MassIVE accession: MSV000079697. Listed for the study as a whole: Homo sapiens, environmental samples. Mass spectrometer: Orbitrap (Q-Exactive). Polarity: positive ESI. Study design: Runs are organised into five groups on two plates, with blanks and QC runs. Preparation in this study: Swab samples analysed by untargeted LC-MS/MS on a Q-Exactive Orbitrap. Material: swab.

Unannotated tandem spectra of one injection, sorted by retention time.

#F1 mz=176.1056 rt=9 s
82.0540 : 31 / 88.0229 : 20 / 94.0540 : 22 / 95.0617 : 21 / 107.0504 : 7 / 108.0697 : 21 / 134.0717 : 43 / 135.0792 : 100 / 136.0845 : 9 / 176.1059 : 69

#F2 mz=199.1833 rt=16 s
81.0713 : 26 / 83.0869 : 32 / 93.0712 : 24 / 95.0506 : 39 / 100.0760 : 64 / 111.1181 : 24 / 114.0559 : 25 / 169.0497 : 41 / 181.0884 : 36 / 199.1809 : 100

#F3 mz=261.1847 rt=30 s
116.0536 : 5 / 136.1086 : 4 / 149.0251 : 22 / 205.1249 : 8 / 261.1848 : 100

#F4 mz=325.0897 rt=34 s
85.0290 : 11 / 104.1085 : 11 / 110.0717 : 12 / 120.0825 : 16 / 136.0774 : 15 / 184.0735 : 13 / 192.0766 : 91 / 193.0805 : 22 / 194.1079 : 11 / 325.0894 : 100

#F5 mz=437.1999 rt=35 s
86.0975 : 1 / 120.0810 : 12 / 136.0768 : 2 / 149.0235 : 10 / 166.0860 : 13 / 222.0459 : 1 / 306.1582 : 1 / 306.9828 : 1 / 405.1808 : 5 / 437.1988 : 100

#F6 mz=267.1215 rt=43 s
81.0710 : 7 / 95.0504 : 6 / 99.0450 : 5 / 110.0717 : 20 / 120.0823 : 8 / 136.0635 : 16 / 167.0727 : 11 / 182.0826 : 5 / 257.0852 : 11 / 267.1253 : 100

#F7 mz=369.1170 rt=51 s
103.0400 : 4 / 125.0975 : 12 / 143.1082 : 12 / 207.0633 : 16 / 208.9899 : 12 / 210.9882 : 15 / 246.9982 : 15 / 265.0052 : 35 / 353.0754 : 8 / 369.1150 : 100

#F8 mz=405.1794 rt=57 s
104.0720 : 9 / 151.0391 : 16 / 188.0707 : 28 / 199.0639 : 38 / 217.0746 : 61 / 227.0596 : 12 / 245.0694 : 100 / 246.0773 : 11 / 263.0804 : 15 / 303.0857 : 39

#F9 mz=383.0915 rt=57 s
127.0400 : 20 / 143.1081 : 25 / 183.1010 : 24 / 185.0449 : 62 / 221.0449 : 22 / 221.0802 : 52 / 223.0421 : 69 / 225.0406 : 96 / 246.9960 : 38 / 265.0089 : 100

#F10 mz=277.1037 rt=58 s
95.0505 : 18 / 120.0819 : 20 / 123.9658 : 45 / 144.1031 : 36 / 149.0252 : 61 / 203.0256 : 54 / 228.9113 : 21 / 249.0316 : 41 / 259.1148 : 100 / 272.0487 : 51

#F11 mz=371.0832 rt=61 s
107.0871 : 5 / 125.0976 : 7 / 143.1086 : 7 / 199.0671 : 6 / 217.0750 : 9 / 246.9945 : 28 / 265.0051 : 60 / 266.0128 : 6 / 353.0721 : 13 / 371.0831 : 100

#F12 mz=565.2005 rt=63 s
144.0824 : 3 / 146.0599 : 21 / 159.0938 : 3 / 188.0473 : 3 / 188.0704 : 100 / 189.0766 : 13 / 205.0970 : 33 / 206.1033 : 3

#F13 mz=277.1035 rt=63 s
97.0296 : 16 / 120.0822 : 18 / 123.9658 : 60 / 149.0232 : 100 / 210.8998 : 16 / 249.0311 : 47 / 254.0370 : 60 / 259.1148 : 99 / 272.0434 : 79 / 273.0496 : 19

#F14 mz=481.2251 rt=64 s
146.0610 : 1 / 188.0705 : 14 / 189.0766 : 2 / 205.1004 : 5 / 260.3009 : 1 / 285.0802 : 2 / 318.7961 : 1 / 394.9782 : 1 / 441.4418 : 1 / 481.2251 : 100

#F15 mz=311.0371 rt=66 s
151.0412 : 6 / 216.0580 : 29 / 246.9990 : 38 / 264.9789 : 8 / 265.0100 : 100 / 266.0135 : 11 / 270.0109 : 9 / 283.0206 : 8 / 287.9884 : 11 / 288.0264 : 20

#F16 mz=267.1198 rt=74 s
95.0503 : 25 / 99.0453 : 56 / 109.0659 : 53 / 120.0819 : 26 / 123.0820 : 61 / 136.0631 : 29 / 166.0877 : 25 / 209.0798 : 45 / 244.8891 : 57 / 245.0106 : 100

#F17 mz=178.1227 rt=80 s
91.0556 : 21 / 119.0493 : 74 / 120.0543 : 7 / 121.0665 : 6 / 137.0614 : 6 / 147.0442 : 25 / 161.0620 : 9 / 172.9525 : 10 / 174.9870 : 6 / 178.1243 : 100

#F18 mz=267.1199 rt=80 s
95.0503 : 33 / 95.0869 : 33 / 99.0456 : 77 / 123.0818 : 34 / 125.0608 : 33 / 135.0817 : 36 / 209.0821 : 100 / 244.8891 : 32 / 245.0146 : 90 / 251.1297 : 31

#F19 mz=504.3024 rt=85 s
89.0611 : 55 / 133.0876 : 52 / 153.0565 : 31 / 185.0834 : 34 / 195.1254 : 29 / 203.0527 : 100 / 215.0914 : 45 / 259.1175 : 55 / 273.1381 : 27 / 303.1492 : 32

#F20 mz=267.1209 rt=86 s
95.0507 : 37 / 98.9770 : 42 / 99.0456 : 41 / 109.0663 : 39 / 121.0665 : 37 / 153.0561 : 31 / 185.0836 : 43 / 209.0813 : 56 / 209.1210 : 29 / 245.0147 : 100

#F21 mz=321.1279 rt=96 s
86.0978 : 7 / 89.0607 : 7 / 99.0453 : 8 / 123.0453 : 8 / 139.0394 : 37 / 207.0560 : 10 / 241.1458 : 9 / 303.1418 : 100 / 304.1487 : 16 / 305.1405 : 9

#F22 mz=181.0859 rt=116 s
93.0704 : 33 / 95.0496 : 66 / 97.0652 : 27 / 99.0445 : 45 / 113.9639 : 40 / 121.0650 : 23 / 123.0806 : 43 / 135.0805 : 62 / 163.0753 : 100 / 181.0885 : 75

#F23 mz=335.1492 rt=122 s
86.0978 : 1 / 95.0507 : 1 / 99.0457 : 1 / 109.0664 : 1 / 120.0825 : 1 / 123.0818 : 1 / 317.1035 : 1 / 317.1386 : 23 / 318.1409 : 6 / 335.1494 : 100

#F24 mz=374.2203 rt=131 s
77.0060 : 23 / 95.0164 : 65 / 145.0679 : 100 / 146.0703 : 10 / 147.0471 : 42 / 189.0941 : 32 / 191.0736 : 7 / 233.1202 : 15 / 321.1725 : 24 / 322.1750 : 6

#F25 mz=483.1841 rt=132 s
87.0454 : 30 / 137.0597 : 100 / 138.0649 : 34 / 153.0572 : 26 / 184.0761 : 30 / 250.0781 : 44 / 257.0847 : 38 / 275.0775 : 29 / 303.0912 : 33 / 351.1472 : 31

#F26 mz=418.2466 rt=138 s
77.0059 : 27 / 95.0163 : 67 / 121.0317 : 10 / 145.0679 : 60 / 147.0471 : 100 / 189.0940 : 27 / 191.0734 : 16 / 235.0992 : 10 / 330.1094 : 13 / 365.1987 : 15

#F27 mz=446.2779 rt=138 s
77.0059 : 15 / 95.0164 : 53 / 121.0317 : 9 / 145.0679 : 53 / 147.0471 : 100 / 165.0578 : 13 / 189.0940 : 31 / 191.0733 : 18 / 235.0994 : 13 / 365.1988 : 29

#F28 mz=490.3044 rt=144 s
77.0060 : 12 / 95.0164 : 41 / 121.0317 : 9 / 145.0679 : 24 / 147.0472 : 100 / 148.0492 : 8 / 165.0577 : 11 / 189.0940 : 11 / 191.0733 : 28 / 409.2249 : 11

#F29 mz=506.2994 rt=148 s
77.0060 : 24 / 95.0164 : 39 / 121.0317 : 6 / 145.0680 : 20 / 147.0472 : 100 / 148.0487 : 8 / 165.0577 : 5 / 189.0941 : 9 / 191.0733 : 23 / 235.0994 : 6

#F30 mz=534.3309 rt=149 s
77.0060 : 12 / 95.0164 : 40 / 121.0318 : 8 / 145.0680 : 21 / 147.0472 : 100 / 148.0486 : 8 / 165.0579 : 10 / 189.0941 : 11 / 191.0734 : 30 / 235.0993 : 8
